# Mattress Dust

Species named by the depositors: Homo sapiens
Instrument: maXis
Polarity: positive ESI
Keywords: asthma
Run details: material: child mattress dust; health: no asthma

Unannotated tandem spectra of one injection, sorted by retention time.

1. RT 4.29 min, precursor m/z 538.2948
339.4769 52
535.7792 140
538.2940 999

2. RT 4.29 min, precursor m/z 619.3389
616.3306 68
616.8376 93
617.3282 81
619.3396 999

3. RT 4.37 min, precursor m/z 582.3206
144.0769 57
166.0882 37
579.8178 44
582.3212 999

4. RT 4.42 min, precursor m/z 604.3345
133.0830 47
144.0750 67
601.8104 45
604.3351 999

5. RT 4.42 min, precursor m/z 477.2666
186.0810 51
477.2641 999

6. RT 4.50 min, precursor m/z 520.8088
520.2910 69
521.2900 999

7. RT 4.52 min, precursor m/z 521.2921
171.0602 42
188.9152 46
287.1473 42
463.2461 47
521.2916 999

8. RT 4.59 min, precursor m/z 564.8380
227.1262 999

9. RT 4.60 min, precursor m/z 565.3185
507.2748 63
565.3193 999

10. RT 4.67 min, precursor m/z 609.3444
609.3441 999

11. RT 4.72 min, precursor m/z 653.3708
653.3720 999

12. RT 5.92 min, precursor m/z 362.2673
126.0516 106
183.1749 66
240.2308 999
241.2346 88
252.1689 54
262.2131 276
307.2714 524
337.2520 49
355.2591 53

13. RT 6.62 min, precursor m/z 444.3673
99.0447 129
105.0679 36
109.1006 88
119.0856 57
133.0995 103
135.1167 56
147.1148 93
163.1480 38
177.1642 41
225.1852 42
245.2243 94
263.2348 124
264.2375 56
307.2613 999
308.2648 245
325.2707 108
326.2697 54
444.3645 485

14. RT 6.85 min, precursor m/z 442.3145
153.1240 52
311.1278 66
323.2553 396
324.2626 167
325.2736 80
442.3118 999

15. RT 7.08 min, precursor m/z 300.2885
104.0693 186
300.2881 999

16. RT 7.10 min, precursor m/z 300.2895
104.0704 116
300.2892 999

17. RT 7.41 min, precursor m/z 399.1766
135.1156 25
142.9380 91
281.2458 999
282.2490 198
283.2571 21
319.2193 29
399.1782 167

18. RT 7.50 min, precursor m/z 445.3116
142.9375 171
401.1685 58
419.1796 85
443.2035 999
445.3114 673

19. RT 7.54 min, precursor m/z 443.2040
142.9386 247
363.2430 51
365.1438 49
370.1917 42
401.1721 47
419.1791 75
443.2039 999

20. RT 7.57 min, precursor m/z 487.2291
142.9386 142
144.9371 23
195.0604 24
319.2153 34
365.1455 136
367.2777 61
383.1566 99
384.1536 27
401.1668 148
402.1718 28
407.2722 73
408.2823 20
419.1758 262
420.1740 61
437.1821 79
438.1868 28
487.2298 999

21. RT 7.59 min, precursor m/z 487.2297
142.9390 108
365.1473 75
367.2777 78
368.2791 32
383.1568 83
384.1597 24
401.1646 71
402.1692 36
407.2730 63
408.2761 27
419.1744 159
420.1831 42
437.1885 72
487.2295 999

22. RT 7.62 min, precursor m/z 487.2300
133.0854 77
142.9376 132
365.1431 228
366.1493 64
367.2766 82
383.1535 173
384.1628 56
401.1665 289
402.1647 51
419.1753 454
420.1752 118
421.1721 70
437.1893 165
439.1873 67
487.2302 999

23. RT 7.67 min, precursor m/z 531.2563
411.3040 91
412.3086 48
451.2977 55
531.2553 999

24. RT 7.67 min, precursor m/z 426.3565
95.0858 54
109.1036 80
123.1173 76
133.1029 45
307.2624 999
308.2655 291
309.2677 52
401.1685 38
426.3560 169

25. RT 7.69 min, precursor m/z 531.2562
411.3015 122
451.2922 45
531.2554 999

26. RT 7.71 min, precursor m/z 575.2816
142.9358 45
455.3346 128
495.3256 41
575.2830 999

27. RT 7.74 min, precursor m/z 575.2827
142.9373 27
455.3389 105
495.3257 46
575.2805 999

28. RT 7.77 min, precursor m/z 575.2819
142.9391 24
233.1819 27
455.3321 105
456.3276 43
495.3241 30
575.2812 999

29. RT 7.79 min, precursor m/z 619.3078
499.3575 76
500.3531 49
539.3554 30
619.3059 999

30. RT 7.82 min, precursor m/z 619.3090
499.3594 71
500.3605 30
539.3505 19
540.3525 8
619.3083 999

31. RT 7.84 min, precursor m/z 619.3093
133.0858 9
142.9366 10
221.0757 7
239.0869 17
265.1024 6
499.3586 87
500.3541 22
501.3626 6
515.3563 6
539.3477 20
540.3557 9
597.1035 7
617.3663 8
619.3080 999

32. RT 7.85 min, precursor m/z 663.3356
363.2442 5
543.3853 56
544.3879 13
561.3935 7
583.3810 6
584.3760 5
663.3347 999

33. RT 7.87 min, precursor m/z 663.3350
543.3840 88
544.3923 31
561.3862 10
562.3982 9
583.3785 8
661.3951 11
663.3344 999

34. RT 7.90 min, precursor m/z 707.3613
587.4050 28
605.4226 23
707.3600 999

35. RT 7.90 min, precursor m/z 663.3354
133.0819 49
543.3921 82
661.3930 78
663.3347 999

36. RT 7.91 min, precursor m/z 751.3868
402.3514 26
651.4606 41
751.3843 999

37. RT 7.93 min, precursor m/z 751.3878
631.4326 64
651.4490 32
751.3853 999

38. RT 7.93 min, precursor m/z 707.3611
707.3602 999

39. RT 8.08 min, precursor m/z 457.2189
142.9380 147
377.2630 65
397.1656 50
457.2183 999

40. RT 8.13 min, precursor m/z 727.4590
727.3599 45
727.4589 999

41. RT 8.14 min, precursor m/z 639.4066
553.3021 24
639.4067 999

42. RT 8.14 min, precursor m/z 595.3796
509.2796 45
595.3810 999

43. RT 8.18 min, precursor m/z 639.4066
639.4057 999

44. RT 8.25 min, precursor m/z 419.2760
142.0558 27
155.0690 21
271.1942 20
289.2013 25
293.1348 42
294.1331 16
297.2095 24
297.2769 153
298.2785 90
299.2830 22
307.2143 16
315.2161 37
333.1703 19
395.1783 15
397.2098 17
416.3732 19
419.2751 999

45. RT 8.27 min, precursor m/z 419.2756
127.0378 42
155.0637 19
171.0660 17
253.1832 26
271.1913 21
289.2049 29
293.1337 62
297.2067 30
297.2758 107
298.2810 65
315.2169 34
333.1706 19
395.1827 18
417.3660 18
419.2759 999

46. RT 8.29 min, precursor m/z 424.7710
95.0857 40
121.1029 45
309.2767 999
324.3236 357
325.3331 82
383.1776 67
385.1744 77
424.7765 41

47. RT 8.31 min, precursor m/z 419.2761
251.1687 50
253.1847 59
271.1956 57
297.2097 70
297.2761 849
298.2798 604
299.2812 96
300.2797 58
395.1720 54
419.2744 999

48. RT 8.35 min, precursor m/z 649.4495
649.4481 999

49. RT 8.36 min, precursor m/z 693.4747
693.2897 45
693.3329 48
693.4725 999

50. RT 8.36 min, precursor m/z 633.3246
513.3768 49
514.3770 49
633.3212 999

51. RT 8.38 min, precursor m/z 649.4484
648.2943 17
649.4489 999
649.7935 14

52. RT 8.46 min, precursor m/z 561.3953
561.3960 999

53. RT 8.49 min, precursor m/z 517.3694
395.1244 44
517.3682 999

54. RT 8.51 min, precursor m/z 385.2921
297.2766 121
298.2798 26
324.3234 8
385.2916 999

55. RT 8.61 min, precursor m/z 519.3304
177.1104 79
516.8238 107
517.3693 173
519.3317 999

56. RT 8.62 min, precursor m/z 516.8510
177.1125 288
187.1294 678
283.2619 999
284.2628 398
289.1588 405

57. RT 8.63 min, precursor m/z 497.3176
133.0892 83
144.0768 51
166.0929 55
427.2150 57
494.3246 74
495.3059 52
497.3162 999

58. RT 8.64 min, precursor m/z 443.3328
136.9254 44
296.3304 45
309.2752 567
310.2810 170
323.2950 49
324.3180 50
443.3330 999

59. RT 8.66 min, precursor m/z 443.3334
151.0916 51
309.2776 471
310.2752 78
443.3326 999

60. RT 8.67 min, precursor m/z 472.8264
142.9377 184
311.2903 180
312.2948 55
391.2861 50
471.2343 999

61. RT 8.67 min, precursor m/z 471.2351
142.9383 127
177.1102 51
311.2932 73
391.2794 147
471.2349 999

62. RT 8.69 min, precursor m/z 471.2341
142.9388 88
311.2956 54
391.2777 36
392.2751 46
471.2326 999

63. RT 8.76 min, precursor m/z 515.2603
142.9363 90
395.3062 44
411.3021 29
435.3065 75
447.1956 29
513.2317 32
515.2595 999

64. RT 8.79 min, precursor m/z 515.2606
142.9391 170
395.3086 119
435.3020 85
515.2605 999

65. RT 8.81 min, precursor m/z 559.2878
439.3360 117
479.3274 57
559.2866 999

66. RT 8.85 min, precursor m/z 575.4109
133.0818 38
575.4109 999

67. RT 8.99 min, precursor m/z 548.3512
133.0847 32
333.1870 41
545.3966 21
545.8480 33
546.4094 34
548.3514 999

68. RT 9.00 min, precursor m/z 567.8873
133.0886 986
166.0892 851
177.1094 999
188.0985 758

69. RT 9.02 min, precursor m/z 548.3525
133.0845 35
144.0764 34
166.0870 63
177.1134 30
377.2120 27
545.8411 26
546.3474 27
546.4095 33
548.3530 999

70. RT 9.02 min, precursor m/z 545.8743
133.0847 880
166.0859 999
177.1071 808
377.2157 784

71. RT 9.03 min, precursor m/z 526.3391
133.0855 17
144.0777 18
166.0864 20
177.1140 32
333.1925 29
377.2178 30
523.3365 21
523.8318 28
524.3358 20
526.3385 999

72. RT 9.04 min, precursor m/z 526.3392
133.0841 53
144.0763 36
177.1121 36
311.2899 23
333.1813 23
375.1915 30
377.2139 35
378.2070 22
481.2540 28
523.3315 40
523.8286 25
526.3379 999

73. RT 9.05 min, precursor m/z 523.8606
133.0850 999
144.0765 787
177.1128 836
283.2653 723
333.1908 868
377.2139 484

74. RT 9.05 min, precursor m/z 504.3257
133.0863 25
144.0760 29
177.1120 24
221.1383 18
375.1932 21
377.2124 49
427.2990 21
481.2600 24
501.3170 27
501.3704 44
501.8186 30
502.3807 24
504.3246 999
